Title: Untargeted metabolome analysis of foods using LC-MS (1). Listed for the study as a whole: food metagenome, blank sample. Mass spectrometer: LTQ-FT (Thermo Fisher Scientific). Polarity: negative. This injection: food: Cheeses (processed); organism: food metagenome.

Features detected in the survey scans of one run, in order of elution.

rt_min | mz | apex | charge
55.19 | 908.419 | 2.9e5 | 1
55.31 | 1014.494 | 2.0e5 | 1
55.40 | 1283.663 | 3.5e5 | 1
55.54 | 1212.136 | 3.4e5 | 2
55.58 | 1197.596 | 7.8e5 | 1
55.65 | 1077.479 | 7.4e5 | 1
55.78 | 830.424 | 2.5e6 | 2
55.78 | 808.413 | 3.4e5 | 2
56.00 | 861.917 | 2.7e5 | 2
56.42 | 1008.550 | 6.8e5 | 1
57.17 | 1077.597 | 1.6e6 | 1
57.31 | 1140.582 | 2.3e5 | 1
57.88 | 975.482 | 2.9e5 | 1
58.33 | 747.371 | 2.7e5 | 1
59.46 | 1224.544 | 5.3e5 | 1
60.67 | 1224.544 | 1.2e6 | 1
62.41 | 1122.551 | 6.3e6 | 1
68.67 | 407.280 | 2.5e5 | 1
72.80 | 251.071 | 3.7e5 | 1
73.06 | 251.071 | 3.2e6 | 1
73.17 | 251.071 | 3.2e6 | 1
73.58 | 251.071 | 2.9e5 | -
80.68 | 476.278 | 3.7e5 | 1
85.54 | 452.278 | 2.0e5 | 1
86.16 | 478.294 | 1.9e5 | 1
88.23 | 478.294 | 9.8e5 | 1
93.27 | 719.534 | 5.7e5 | 1
95.17 | 299.259 | 4.7e5 | 1
95.41 | 299.259 | 1.4e6 | 1
99.74 | 784.449 | 1.9e5 | 1
102.57 | 299.259 | 1.9e5 | 1
105.17 | 336.859 | 2.8e5 | 1
